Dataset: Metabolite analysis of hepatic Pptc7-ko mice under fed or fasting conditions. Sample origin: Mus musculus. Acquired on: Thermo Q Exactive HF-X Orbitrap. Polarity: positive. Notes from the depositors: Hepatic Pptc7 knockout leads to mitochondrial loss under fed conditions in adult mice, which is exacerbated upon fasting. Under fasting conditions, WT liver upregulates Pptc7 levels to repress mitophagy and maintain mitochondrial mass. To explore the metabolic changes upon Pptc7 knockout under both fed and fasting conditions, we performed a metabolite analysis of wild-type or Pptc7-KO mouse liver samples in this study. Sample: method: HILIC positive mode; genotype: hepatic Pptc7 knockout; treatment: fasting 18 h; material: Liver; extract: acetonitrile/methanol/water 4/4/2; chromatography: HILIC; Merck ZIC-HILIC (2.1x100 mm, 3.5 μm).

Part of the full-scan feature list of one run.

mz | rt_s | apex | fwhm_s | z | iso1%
165.051 | 1208 | 1.3e6 | 338 | - | -
202.969 | 1208 | 7.4e5 | 106 | - | -
120.048 | 1226 | 2.1e6 | 425 | - | -
139.058 | 1226 | 4.0e5 | 145 | - | -
130.086 | 1231 | 4.3e5 | 33 | - | -
69.045 | 1235 | 3.5e5 | 93 | - | -
104.107 | 1245 | 2.6e6 | 14 | 1 | 5
140.068 | 1245 | 1.3e6 | 49 | 1 | 5
136.048 | 1245 | 1.1e6 | 14 | 1 | 5
284.972 | 1245 | 6.2e5 | 92 | 1 | 7
156.042 | 1245 | 6.0e5 | 48 | - | -
126.055 | 1245 | 4.1e5 | 56 | 1 | 6
152.022 | 1245 | 3.6e5 | 7 | - | -
104.071 | 1245 | 3.6e5 | 137 | - | -
86.097 | 1245 | 3.4e5 | 59 | - | -
157.097 | 1245 | 2.9e5 | 5 | - | -
146.081 | 1245 | 2.9e5 | 517 | 1 | 6
352.909 | 1246 | 7.7e5 | 73 | - | -
274.932 | 1246 | 7.3e5 | 72 | - | -
90.092 | 1246 | 6.6e5 | 240 | - | -
430.886 | 1246 | 6.3e5 | 135 | 1 | 27
268.104 | 1246 | 3.8e5 | 14 | 1 | 11
508.864 | 1246 | 3.1e5 | 128 | 1 | 34
96.045 | 1251 | 5.2e5 | 237 | - | -
301.141 | 1252 | 6.7e5 | 144 | 1 | 19
310.235 | 1252 | 4.1e5 | 233 | - | -
74.097 | 1255 | 1.6e6 | 523 | - | -
298.187 | 1257 | 8.0e5 | 29 | 1 | 13
130.159 | 1266 | 3.3e5 | 192 | - | -
173.078 | 1269 | 4.3e5 | 443 | - | -
316.321 | 1270 | 5.1e5 | 10 | 1 | 24
288.289 | 1271 | 1.5e6 | 12 | 1 | 18
302.305 | 1271 | 5.2e5 | 12 | 1 | 22
100.087 | 1272 | 3.5e5 | 33 | - | -
128.954 | 1272 | 3.5e5 | 40 | - | -
708.511 | 1273 | 3.5e6 | 14 | 1 | 50
680.480 | 1273 | 3.4e6 | 14 | 1 | 43
332.331 | 1273 | 1.8e6 | 12 | 1 | 27
721.506 | 1273 | 1.6e6 | 15 | 1 | 48
274.274 | 1273 | 1.3e6 | 14 | 1 | 17
701.409 | 1273 | 1.1e6 | 15 | 1 | 46
726.462 | 1273 | 9.7e5 | 13 | 1 | 49
256.300 | 1273 | 6.4e5 | 10 | 1 | 16
750.522 | 1273 | 5.9e5 | 16 | 1 | 61
244.263 | 1273 | 5.2e5 | 14 | 1 | 17
106.087 | 1273 | 4.0e5 | 50 | - | -
258.279 | 1273 | 3.9e5 | 15 | 1 | 19
111.092 | 1273 | 3.5e5 | 401 | - | -
313.285 | 1273 | 3.2e5 | 13 | 1 | 21
607.391 | 1273 | 3.1e5 | 16 | 1 | 44
230.248 | 1274 | 7.8e5 | 18 | 1 | 15
69.045 | 1275 | 4.2e5 | 12 | - | -
124.087 | 1276 | 4.1e5 | 26 | - | -
124.087 | 1279 | 4.0e5 | 3 | - | -
130.159 | 1280 | 4.9e5 | 14 | - | -
512.504 | 1283 | 3.9e5 | 19 | 1 | 37
120.081 | 1289 | 4.1e5 | 87 | - | -
138.058 | 1294 | 1.4e6 | 9 | - | -
130.159 | 1297 | 6.5e5 | 36 | - | -
123.941 | 1312 | 4.4e5 | 16 | - | -
81.045 | 1314 | 2.9e5 | 47 | - | -
156.042 | 1316 | 3.2e5 | 20 | - | -
140.068 | 1318 | 8.3e5 | 19 | - | -
194.085 | 1320 | 4.2e5 | 71 | 1 | 12
186.995 | 1321 | 3.5e6 | 26 | 1 | 5
393.286 | 1321 | 1.2e6 | 14 | 1 | 26
256.300 | 1321 | 6.0e5 | 19 | 1 | 18
680.480 | 1322 | 3.5e6 | 65 | 1 | 47
701.409 | 1322 | 2.6e6 | 50 | 1 | 45
268.998 | 1322 | 2.3e6 | 20 | 1 | 7
376.259 | 1322 | 1.9e6 | 14 | 1 | 23
332.331 | 1322 | 1.6e6 | 16 | 1 | 24
708.511 | 1322 | 1.5e6 | 13 | 1 | 51
136.048 | 1322 | 1.2e6 | 34 | 1 | 6
284.972 | 1322 | 1.1e6 | 19 | - | -
460.269 | 1322 | 8.4e5 | 13 | 1 | 29
351.001 | 1322 | 5.2e5 | 20 | - | -
758.569 | 1322 | 4.2e5 | 12 | 1 | 43
300.946 | 1322 | 3.3e5 | 14 | - | -
366.975 | 1322 | 3.2e5 | 14 | - | -
767.438 | 1322 | 3.0e5 | 24 | 1 | 51
104.107 | 1322 | 2.5e6 | 57 | 1 | 6
202.969 | 1322 | 1.2e6 | 21 | 1 | 5
453.167 | 1322 | 9.5e5 | 64 | 1 | 27
271.973 | 1323 | 3.4e5 | 26 | - | -
607.391 | 1324 | 5.3e5 | 64 | 1 | 42
437.193 | 1325 | 1.6e6 | 65 | 1 | 24
540.535 | 1325 | 3.5e5 | 46 | 1 | 39
218.943 | 1325 | 4.3e5 | 15 | - | -
512.504 | 1326 | 3.5e5 | 62 | - | -
152.022 | 1326 | 3.0e5 | 65 | - | -
106.046 | 1331 | 6.2e5 | 55 | - | -
727.465 | 1331 | 4.8e5 | 64 | 1 | 29
169.986 | 1331 | 4.7e5 | 32 | - | -
398.241 | 1332 | 1.5e6 | 49 | - | -
189.970 | 1332 | 4.5e5 | 63 | - | -
81.988 | 1333 | 2.9e5 | 52 | - | -
128.107 | 1333 | 2.8e5 | 43 | - | -
207.124 | 1333 | 3.7e5 | 58 | - | -
212.095 | 1333 | 3.5e5 | 57 | - | -
